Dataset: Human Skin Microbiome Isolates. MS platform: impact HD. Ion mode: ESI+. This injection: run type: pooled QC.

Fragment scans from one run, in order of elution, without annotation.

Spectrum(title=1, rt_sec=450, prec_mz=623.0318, mz_values=[623.031, 540.004, 477.985, 558.015, 393.963, 475.991, 455.982, 413.969, 415.967, 331.943, 541.005, 351.950, 289.929, 457.978], intensity_values=[999, 908, 353, 297, 211, 198, 168, 133, 124, 122, 100, 81, 66, 63])

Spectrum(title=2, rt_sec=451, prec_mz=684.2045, mz_values=[359.019, 355.060, 429.083, 239.078, 225.026, 299.049, 360.021, 167.033, 341.007, 284.996, 356.060, 430.084, 223.046, 361.018], intensity_values=[999, 668, 636, 507, 400, 372, 356, 318, 247, 239, 217, 194, 178, 168])

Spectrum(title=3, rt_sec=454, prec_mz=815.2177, mz_values=[355.061, 299.049, 239.078, 356.063, 359.018, 167.033, 284.998, 357.059, 300.048, 225.025, 149.020, 415.028, 240.080, 281.039], intensity_values=[999, 809, 508, 341, 292, 258, 231, 219, 211, 203, 202, 187, 153, 137])

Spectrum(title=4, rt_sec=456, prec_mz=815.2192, mz_values=[355.060, 299.049, 239.078, 356.060, 359.020, 167.034, 284.996, 357.059, 225.025, 300.051, 415.030, 281.038, 221.066, 149.021], intensity_values=[999, 609, 497, 368, 344, 270, 262, 193, 190, 175, 174, 149, 138, 131])

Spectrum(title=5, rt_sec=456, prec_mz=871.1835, mz_values=[871.187, 355.063, 541.121, 239.077, 299.050, 225.024, 359.020, 359.050, 415.043, 467.101, 433.064, 615.141, 344.969], intensity_values=[999, 229, 175, 150, 102, 96, 83, 77, 72, 61, 53, 50, 49])

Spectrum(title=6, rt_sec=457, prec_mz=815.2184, mz_values=[355.060, 299.049, 239.079, 356.062, 359.019, 284.997, 357.059, 167.033, 415.031, 149.020, 300.051, 221.067, 281.037, 225.026], intensity_values=[999, 634, 456, 375, 251, 239, 189, 186, 185, 166, 148, 145, 140, 132])

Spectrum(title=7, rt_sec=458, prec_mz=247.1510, mz_values=[124.059, 148.062, 125.062, 107.030, 165.090, 120.054, 154.049, 83.026, 98.030], intensity_values=[999, 270, 101, 91, 76, 66, 40, 39, 32])

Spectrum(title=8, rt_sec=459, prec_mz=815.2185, mz_values=[355.060, 299.050, 239.078, 356.061, 167.033, 359.021, 284.997, 357.058, 225.025, 415.030, 149.021, 281.038, 221.066, 300.051], intensity_values=[999, 662, 492, 374, 345, 319, 315, 205, 182, 179, 170, 167, 140, 138])

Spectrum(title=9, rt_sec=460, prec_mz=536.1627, mz_values=[299.049, 167.032, 300.050, 281.037, 149.020, 344.966, 415.029, 301.048, 359.020, 239.079, 416.028, 326.955, 417.029, 282.037], intensity_values=[999, 311, 280, 257, 232, 190, 157, 136, 123, 104, 91, 69, 68, 68])

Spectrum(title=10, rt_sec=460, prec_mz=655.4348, mz_values=[655.434, 460.291, 461.293, 445.267, 446.272, 462.300, 478.302, 417.240, 255.122, 443.284], intensity_values=[999, 885, 309, 272, 97, 51, 45, 36, 29, 29])

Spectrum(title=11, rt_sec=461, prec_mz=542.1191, mz_values=[542.119, 540.531, 301.046, 256.251, 284.278, 302.048, 311.285, 300.051, 299.048, 239.079, 346.965, 167.034, 102.061, 151.017], intensity_values=[999, 74, 67, 56, 55, 39, 36, 33, 30, 20, 20, 19, 19, 17])

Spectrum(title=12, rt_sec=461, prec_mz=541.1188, mz_values=[541.118, 301.048, 299.050, 300.050, 149.020, 167.033, 256.250, 283.035, 417.030, 302.048, 346.963, 311.284, 168.034, 281.037], intensity_values=[999, 113, 83, 64, 50, 49, 35, 32, 31, 31, 29, 26, 20, 16])

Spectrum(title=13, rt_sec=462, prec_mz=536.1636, mz_values=[299.050, 167.033, 300.050, 281.037, 149.020, 344.966, 415.031, 301.048, 239.080, 359.018, 225.026, 282.266, 147.041, 416.030], intensity_values=[999, 306, 285, 268, 226, 208, 185, 168, 103, 96, 90, 81, 79, 77])

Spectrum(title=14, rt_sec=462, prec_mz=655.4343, mz_values=[655.434, 460.291, 461.295, 445.267, 446.269, 462.297, 478.302, 417.232], intensity_values=[999, 840, 282, 262, 73, 47, 38, 33])

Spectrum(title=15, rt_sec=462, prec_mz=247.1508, mz_values=[124.059, 148.062, 165.090, 125.062, 107.030, 120.052, 189.090, 83.026, 65.997], intensity_values=[999, 285, 154, 96, 79, 68, 49, 43, 35])

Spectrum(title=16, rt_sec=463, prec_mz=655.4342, mz_values=[655.434, 460.290, 461.294, 445.267, 446.270, 462.297, 417.234, 478.302], intensity_values=[999, 897, 320, 306, 89, 49, 38, 32])

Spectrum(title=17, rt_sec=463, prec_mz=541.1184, mz_values=[541.118, 301.046, 299.049, 300.050, 167.033, 346.964, 283.036, 149.020, 417.028, 302.049, 168.033, 361.019, 281.037, 169.031], intensity_values=[999, 106, 62, 54, 43, 31, 29, 29, 29, 22, 21, 20, 20, 17])

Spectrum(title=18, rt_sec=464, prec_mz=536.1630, mz_values=[299.049, 167.033, 300.050, 281.038, 149.020, 344.967, 415.029, 301.047, 239.078, 359.019, 416.030, 225.025, 147.042, 282.038], intensity_values=[999, 273, 241, 224, 218, 194, 175, 144, 110, 98, 69, 66, 64, 57])

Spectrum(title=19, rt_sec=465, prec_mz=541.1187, mz_values=[541.118, 301.047, 300.049, 299.049, 149.020, 346.962, 167.033, 417.026, 302.046, 256.250, 283.037, 361.020, 281.037, 169.030], intensity_values=[999, 110, 62, 51, 35, 34, 32, 27, 22, 20, 20, 18, 15, 15])

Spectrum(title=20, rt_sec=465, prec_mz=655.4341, mz_values=[655.434, 460.290, 461.294, 445.267, 446.269, 462.297, 478.302, 443.288], intensity_values=[999, 858, 270, 251, 75, 53, 35, 28])

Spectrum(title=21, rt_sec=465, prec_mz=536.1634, mz_values=[299.049, 300.049, 167.032, 281.037, 149.020, 344.966, 415.030, 301.048, 359.019, 147.041, 239.078, 225.026, 416.030, 282.039], intensity_values=[999, 277, 271, 240, 234, 202, 178, 132, 114, 89, 88, 80, 71, 61])

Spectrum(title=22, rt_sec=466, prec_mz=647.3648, mz_values=[647.365, 645.499, 608.427, 645.444, 195.117, 644.434, 281.127], intensity_values=[999, 37, 19, 14, 11, 11, 10])

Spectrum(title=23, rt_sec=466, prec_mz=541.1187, mz_values=[541.118, 301.048, 299.050, 300.050, 167.032, 346.964, 302.049, 283.035, 256.248, 417.026, 149.019, 169.030, 168.033, 282.038], intensity_values=[999, 112, 92, 63, 42, 33, 33, 26, 25, 25, 23, 18, 18, 18])

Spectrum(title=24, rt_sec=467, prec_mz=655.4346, mz_values=[655.434, 460.291, 461.295, 445.266, 446.270, 462.297, 478.302, 417.232, 255.119], intensity_values=[999, 852, 308, 255, 83, 49, 30, 29, 27])

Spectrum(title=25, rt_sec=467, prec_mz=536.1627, mz_values=[299.049, 167.033, 300.050, 149.020, 281.038, 344.966, 415.029, 301.048, 359.019, 239.079, 147.040, 225.025, 282.040, 345.967], intensity_values=[999, 340, 297, 254, 238, 186, 148, 141, 118, 106, 87, 86, 71, 63])

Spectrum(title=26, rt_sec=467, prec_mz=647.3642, mz_values=[647.363, 608.421, 645.498, 645.438, 609.427, 644.549, 592.320, 149.111, 459.195], intensity_values=[999, 77, 36, 15, 14, 13, 13, 11, 11])

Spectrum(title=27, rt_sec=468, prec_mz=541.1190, mz_values=[541.118, 301.049, 299.050, 300.051, 167.033, 149.021, 283.034, 346.965, 302.047, 417.029, 256.251, 169.030, 311.284, 282.041], intensity_values=[999, 93, 64, 62, 36, 32, 32, 32, 29, 27, 24, 22, 17, 16])

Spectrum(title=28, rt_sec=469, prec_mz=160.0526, mz_values=[130.038, 160.052, 132.053, 115.025, 143.047, 131.044, 117.028, 142.041, 133.058, 103.024], intensity_values=[999, 279, 277, 207, 199, 134, 125, 66, 64, 46])

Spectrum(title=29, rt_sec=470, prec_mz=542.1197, mz_values=[542.119, 540.529, 256.250, 284.279, 311.282, 301.049, 300.050, 283.250, 302.049, 137.032, 539.317, 299.051, 303.041, 539.396], intensity_values=[999, 211, 200, 178, 112, 94, 90, 89, 80, 44, 42, 41, 39, 39])

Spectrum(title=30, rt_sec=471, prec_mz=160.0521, mz_values=[130.038, 160.053, 132.055, 143.049, 131.043, 117.028, 142.041, 115.025, 158.041], intensity_values=[999, 280, 238, 200, 140, 121, 81, 79, 54])
